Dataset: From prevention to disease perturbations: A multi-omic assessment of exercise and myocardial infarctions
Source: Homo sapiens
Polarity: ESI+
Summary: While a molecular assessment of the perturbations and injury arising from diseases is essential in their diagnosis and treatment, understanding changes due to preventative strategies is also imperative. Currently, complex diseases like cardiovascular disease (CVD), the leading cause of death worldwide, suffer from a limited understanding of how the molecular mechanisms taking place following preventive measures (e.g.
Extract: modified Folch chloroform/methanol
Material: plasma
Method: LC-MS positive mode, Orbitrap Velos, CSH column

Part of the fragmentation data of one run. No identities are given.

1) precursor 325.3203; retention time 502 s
233.279 21
265.124 37
266.740 24
279.243 61
280.285 32
289.304 18
291.178 36
293.276 50
307.293 100
308.279 17

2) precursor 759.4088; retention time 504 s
164.920 12
184.073 13
241.062 7
245.094 12
371.197 5
401.208 100
639.457 9
661.440 7
677.406 4
701.357 46

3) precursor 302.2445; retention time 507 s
270.229 100

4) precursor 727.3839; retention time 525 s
573.264 28
607.397 13
641.435 15
642.452 82
645.414 25
667.491 36
668.555 41
669.312 100
691.448 18
709.429 41

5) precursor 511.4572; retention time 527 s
198.068 5
230.133 100
311.320 4
340.305 10
435.445 5
451.346 6
453.272 15
455.302 7
493.317 24
494.251 9

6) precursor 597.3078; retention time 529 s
319.196 8
340.268 8
403.371 61
404.458 37
497.419 13
536.508 12
543.355 32
544.350 18
578.547 31
579.496 100

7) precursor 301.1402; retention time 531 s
245.077 1
301.142 100

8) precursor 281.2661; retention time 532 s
142.116 3
151.153 3
165.151 5
179.193 3
184.153 4
221.170 3
245.190 42
246.193 27
263.191 100
264.234 65

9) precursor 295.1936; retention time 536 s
171.179 6
197.091 4
211.172 10
238.276 4
239.219 9
245.209 15
259.284 10
260.292 7
263.252 68
277.220 100

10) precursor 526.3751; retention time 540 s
184.164 26
185.095 7
507.436 100
508.243 18

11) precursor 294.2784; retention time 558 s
114.099 8
165.103 7
179.213 7
194.233 9
238.199 8
245.272 10
259.184 56
265.301 36
276.249 18
277.189 100

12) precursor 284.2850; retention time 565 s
213.255 3
227.287 3
248.315 60
266.254 100
267.189 3

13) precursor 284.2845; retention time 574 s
150.164 2
164.207 2
178.200 3
185.207 2
199.226 3
213.223 3
227.239 3
248.284 62
266.271 100
267.193 3

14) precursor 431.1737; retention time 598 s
161.032 90
179.072 18
225.036 42
255.071 6
311.304 25
319.027 44
320.970 10
335.223 16
375.112 100
413.326 10

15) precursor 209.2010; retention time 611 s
100.139 5
139.182 15
149.008 100
152.194 2
153.054 3
163.126 4
167.006 60
182.159 26
191.104 100
192.113 4

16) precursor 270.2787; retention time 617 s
102.130 5
184.940 6
193.237 7
201.014 5
211.246 8
224.145 5
228.214 100
252.286 43
253.230 41
261.948 12

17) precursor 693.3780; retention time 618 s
128.953 15
164.921 13
184.075 17
269.948 8
300.897 8
379.740 8
465.743 8
674.370 36
675.373 12
693.387 100

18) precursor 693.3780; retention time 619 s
573.389 36
595.482 23
608.119 71
611.093 41
633.312 44
635.391 50
657.381 16
674.660 17
675.592 100
676.480 45

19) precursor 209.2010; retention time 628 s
148.987 100
153.177 2
163.160 2
167.053 55
182.211 21
191.044 92

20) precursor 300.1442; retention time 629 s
199.154 27
239.243 19
240.106 57
242.011 31
252.284 15
257.080 18
264.158 31
282.316 98
283.201 100
292.326 21

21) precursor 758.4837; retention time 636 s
164.920 18
184.073 100
219.175 9
221.084 12
281.049 14
283.266 11
299.059 12
341.020 12
415.038 9
505.233 46

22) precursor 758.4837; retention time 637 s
281.119 21
503.224 24
505.313 100
673.135 36
698.544 24
699.575 31
700.434 35
740.564 46
741.395 39
758.490 52

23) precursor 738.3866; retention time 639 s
229.147 4
548.231 100
617.531 3
639.708 2
653.708 3
678.477 2
680.339 2
719.446 3
720.409 5
721.429 4

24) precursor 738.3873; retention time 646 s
302.081 29
520.318 51
548.185 100
617.484 24
653.191 72
656.186 22
679.208 26
702.745 20
720.562 35
721.474 28

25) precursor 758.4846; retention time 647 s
128.954 11
164.921 27
184.073 100
221.085 10
281.051 23
341.018 11
385.275 16
407.256 12
415.040 10
505.233 73

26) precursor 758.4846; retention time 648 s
184.024 19
281.022 24
503.167 22
505.299 100
673.254 27
674.103 20
698.492 20
699.454 29
700.536 16
740.613 23

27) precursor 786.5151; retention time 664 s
350.125 87
568.340 100
701.228 65
704.137 15
726.650 18
728.480 13
730.582 12
750.281 13
768.400 32
769.541 13

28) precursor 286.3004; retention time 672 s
88.112 100
102.135 83
116.132 41

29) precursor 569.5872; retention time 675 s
284.283 52
285.281 100
286.248 48
477.381 7
551.366 3

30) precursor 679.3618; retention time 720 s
452.213 17
536.174 18
563.771 29
594.938 46
605.456 14
620.494 20
621.606 66
653.086 18
661.478 100
662.661 36

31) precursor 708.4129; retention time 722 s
455.357 6
588.359 5
621.358 70
622.248 100
623.033 7
648.378 15
665.174 5
668.307 10
672.599 7
688.074 8

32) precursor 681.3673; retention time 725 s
262.279 14
263.188 8
500.508 29
518.409 14
519.447 11
621.284 29
622.360 100
625.222 10
639.320 12
663.466 11

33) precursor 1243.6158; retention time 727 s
454.204 3
509.242 3
510.406 6
565.244 4
621.382 66
622.373 100
623.434 90
1207.180 2

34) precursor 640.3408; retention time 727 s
341.317 3
371.183 3
388.215 3
433.107 16
434.243 12
520.518 3
583.107 9
584.323 23
621.641 3
623.503 100

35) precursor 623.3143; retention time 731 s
147.117 4
148.120 2
244.997 3
295.108 2
377.091 3
378.094 3
433.153 18
434.157 33
435.159 12
623.316 100

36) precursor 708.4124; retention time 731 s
489.356 10
546.557 14
621.358 66
622.378 100
623.197 26
625.479 34
652.413 17
664.629 16
690.789 27
691.631 28

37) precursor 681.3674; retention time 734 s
262.266 58
500.508 61
502.821 23
518.518 28
620.526 16
621.363 79
622.391 100
623.352 51
663.548 64
673.029 39

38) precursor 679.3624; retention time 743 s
549.583 6
579.207 7
594.026 14
619.606 36
621.302 51
634.973 14
635.669 9
643.395 11
661.451 51
662.540 100

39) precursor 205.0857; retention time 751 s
104.071 16
142.078 36
164.921 81
177.143 17
187.030 100
205.087 44

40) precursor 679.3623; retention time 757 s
421.451 18
581.502 8
594.209 12
619.315 31
620.384 18
621.404 45
623.411 9
661.385 84
662.524 100
670.326 8

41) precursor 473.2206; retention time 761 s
117.010 5
128.954 10
147.020 13
165.030 8
305.033 5
361.096 14
361.189 10
417.158 53
417.219 12
473.221 100

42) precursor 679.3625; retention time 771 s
335.252 5
529.341 5
555.617 4
593.703 11
594.573 6
619.268 25
620.617 11
621.416 19
661.390 100
662.430 66

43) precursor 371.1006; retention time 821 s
149.045 8
266.999 100
268.978 4
281.051 14
285.009 100
299.062 7
339.039 5
355.070 98

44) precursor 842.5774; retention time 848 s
585.212 13
624.219 13
722.559 23
757.493 100
781.431 13
782.434 43
783.421 69
784.240 55
806.506 13
824.377 30

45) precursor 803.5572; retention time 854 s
184.051 11
203.100 7
204.192 4
219.151 100
220.133 89
221.120 20
729.860 7
730.556 12
785.251 12
786.383 71

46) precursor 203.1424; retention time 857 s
69.094 4
109.145 7
121.141 39
123.093 13
133.142 16
143.071 38
150.063 24
161.181 97
162.045 22
175.165 100

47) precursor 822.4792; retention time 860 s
386.176 12
518.276 10
548.322 4
604.320 100
737.435 5
762.744 12
763.701 9
766.511 22
804.544 14
805.712 5

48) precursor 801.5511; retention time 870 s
128.954 6
147.819 7
184.073 100
185.078 15
219.175 9
396.330 7
398.165 6
479.877 6
611.310 6
735.792 7

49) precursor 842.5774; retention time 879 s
164.922 9
184.073 100
312.925 11
365.984 10
502.709 8
529.591 10
539.464 15
663.461 12
682.525 9
754.615 9

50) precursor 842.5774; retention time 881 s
722.572 100
724.557 27
727.485 22
741.746 47
752.217 21
757.568 69
782.598 73
783.655 63
784.597 40
824.552 34

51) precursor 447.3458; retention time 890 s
85.099 46
86.096 12
99.050 26
100.101 7
141.081 100
142.121 52
289.064 49
290.124 67
307.127 41
308.126 67

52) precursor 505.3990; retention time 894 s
407.353 3
423.130 3
445.135 6
445.948 5
447.228 4
486.591 4
487.447 11
488.280 6
496.951 14
505.396 100

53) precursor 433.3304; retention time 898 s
85.074 37
127.093 53
141.118 64
149.010 33
275.129 100
289.104 95
293.149 18
307.166 15
320.935 9
416.400 7

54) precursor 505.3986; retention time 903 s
405.400 23
419.992 18
420.774 22
447.149 33
469.329 19
475.377 23
486.485 48
487.421 87
488.482 31
496.943 100

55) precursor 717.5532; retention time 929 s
184.053 100
593.534 20
657.353 4
658.330 3
659.389 13
699.586 20
700.673 4
717.558 14

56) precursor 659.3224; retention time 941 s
184.036 100
185.052 18
453.151 44
459.355 19
599.520 65
600.473 21
614.400 14
641.533 31
642.555 15
650.922 18

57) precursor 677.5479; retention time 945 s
184.073 100
185.077 28
186.077 12

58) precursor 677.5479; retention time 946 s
184.038 100
184.983 22
186.003 3
658.512 10
659.516 4

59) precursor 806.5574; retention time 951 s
184.030 100
185.024 26
186.098 9
537.389 6
607.634 9
621.430 10
649.385 3
650.514 7
746.617 3
788.710 4

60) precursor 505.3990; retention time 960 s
371.063 4
420.000 3
420.820 3
446.205 3
447.075 3
468.968 3
470.367 2
487.500 13
497.032 34
505.393 100

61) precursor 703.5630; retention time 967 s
184.116 100
184.991 20
186.020 3
684.599 12
685.605 4

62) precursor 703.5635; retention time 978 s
184.013 100
185.062 21
186.074 3
684.575 12
685.639 5

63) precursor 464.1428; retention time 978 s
147.065 17
149.045 19
151.041 7
236.239 8
341.019 16
342.018 15
343.015 100
359.024 8
361.026 60
431.089 19

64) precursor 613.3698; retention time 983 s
444.180 9
445.183 11
499.241 6
500.243 46
501.245 100
556.305 5
557.308 26
613.370 3

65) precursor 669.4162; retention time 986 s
323.276 4
407.455 3
409.232 3
452.216 3
535.784 4
543.687 5
544.585 3
586.420 3
611.405 100
651.408 12

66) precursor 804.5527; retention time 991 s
184.035 100
620.474 3
621.466 2
703.574 2
744.491 22
745.467 18

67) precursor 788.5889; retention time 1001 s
184.105 100
502.319 24
605.409 17
647.585 16
728.458 12
729.445 41
730.597 37
752.568 15
770.701 16
771.634 27

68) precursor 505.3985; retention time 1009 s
123.138 12
385.367 11
433.526 15
445.246 23
473.439 10
486.580 23
487.495 70
488.421 42
496.808 100
497.465 38

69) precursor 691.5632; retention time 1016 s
125.000 3
184.073 100
185.077 25
186.077 10

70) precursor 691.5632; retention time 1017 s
184.010 100
184.989 21
186.045 4
672.602 12
673.591 4

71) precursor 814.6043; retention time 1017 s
146.982 36
184.073 41
427.224 2
513.238 4
609.487 18
631.469 100
755.462 13

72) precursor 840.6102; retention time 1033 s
184.052 28
524.483 4
627.643 4
655.644 8
656.886 10
657.649 8
781.433 78
782.597 94
802.553 100
803.570 30

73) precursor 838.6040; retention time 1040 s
478.397 4
500.413 5
653.591 13
697.561 4
778.509 39
779.516 13
780.536 100
802.694 4
820.775 4
838.604 6

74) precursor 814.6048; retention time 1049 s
184.073 100
502.329 26
503.333 12
504.343 7
524.313 7
525.314 5
631.465 8
673.530 4
755.445 3
796.577 5

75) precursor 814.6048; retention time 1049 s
502.438 42
503.407 19
504.337 19
629.662 13
672.841 39
673.713 100
674.515 30
755.562 75
756.605 17
796.612 16

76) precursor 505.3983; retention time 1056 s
267.306 11
337.062 11
445.331 20
446.273 11
447.400 39
459.416 12
487.255 95
488.142 34
496.845 100
497.488 37

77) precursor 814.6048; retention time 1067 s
184.008 78
500.408 23
629.700 37
631.517 22
673.561 38
755.569 90
756.701 67
778.745 35
796.677 28
814.597 100

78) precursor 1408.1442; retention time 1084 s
98.984 3
125.000 10
184.073 100
185.077 11
186.077 2

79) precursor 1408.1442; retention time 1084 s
703.741 100
704.552 97
705.449 21
706.462 4
717.618 3
718.622 4
886.763 56
887.646 71
888.570 16
889.515 5

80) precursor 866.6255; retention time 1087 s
807.571 17
808.551 100
828.455 7
829.749 2
848.705 12
849.750 3
866.630 4

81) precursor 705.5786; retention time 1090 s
184.096 100
185.054 20
186.063 3
686.643 13
687.643 4

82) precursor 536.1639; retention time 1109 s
147.066 22
149.045 38
221.085 14
223.064 8
281.051 100
299.062 43
326.966 19
341.018 16
344.977 14
415.037 30

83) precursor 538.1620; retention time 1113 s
147.066 38
149.045 59
281.051 89
282.051 46
283.048 100
299.061 34
300.062 21
301.059 44
343.015 21
417.035 71

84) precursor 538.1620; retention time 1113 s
281.045 9
282.114 5
283.039 11
299.017 2
504.203 5
505.094 38
520.216 16
521.128 100

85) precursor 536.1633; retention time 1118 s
147.066 21
149.045 36
221.084 13
223.064 8
281.051 100
299.062 42
326.966 17
341.018 15
344.977 12
415.037 34

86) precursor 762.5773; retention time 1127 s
125.000 3
184.073 100
185.077 37
186.078 32
187.081 5

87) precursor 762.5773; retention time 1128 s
184.043 100
185.045 46
186.048 39
187.048 7

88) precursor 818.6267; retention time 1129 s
184.012 100
759.664 6
760.533 15
780.515 14

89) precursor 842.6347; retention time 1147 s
146.982 33
184.073 58
513.237 3
637.518 18
659.500 100
783.492 12

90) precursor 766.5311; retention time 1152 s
95.085 3
119.085 2
121.101 2
125.000 3
135.117 2
184.073 100
203.179 3
265.252 2
339.289 17
625.518 24

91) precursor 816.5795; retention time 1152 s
184.032 100
504.420 2
506.377 4
550.351 15
673.682 4
674.672 5
675.570 3
756.535 14
757.540 9

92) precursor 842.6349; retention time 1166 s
184.048 8
782.571 12
783.619 40
784.655 100
785.256 3

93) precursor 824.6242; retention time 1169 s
184.059 45
544.390 6
641.427 9
696.035 3
764.637 10
765.596 100
766.584 89
788.659 4
806.699 6
807.698 3

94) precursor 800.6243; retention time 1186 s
183.941 100
185.060 18
186.062 12
464.347 21
502.348 9
741.443 60
742.499 48
757.340 8
770.803 10
782.756 8

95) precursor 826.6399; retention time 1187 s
183.983 69
462.523 19
463.454 6
464.317 13
764.865 8
766.828 22
767.571 100
768.636 46
794.655 7
808.786 6

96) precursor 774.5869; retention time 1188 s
184.077 100
185.035 26
186.043 11
385.270 6
390.253 20
715.547 3
730.519 3
731.590 4
745.152 3
756.571 6

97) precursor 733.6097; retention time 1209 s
184.032 100
185.014 17
714.584 15
715.584 3

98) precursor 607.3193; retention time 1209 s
223.052 24
224.055 14
279.114 100
280.117 97
297.125 19
298.128 17
343.086 14
344.089 13
494.193 15
607.321 47

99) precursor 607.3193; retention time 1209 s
223.054 26
241.067 36
279.130 99
280.118 94
297.143 33
298.126 29
335.198 32
336.193 42
494.201 75
550.263 100

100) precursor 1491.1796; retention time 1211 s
713.640 2
731.655 55
732.620 17
745.647 3
760.668 87
761.606 25
774.683 9
775.672 3
943.705 100
944.668 32
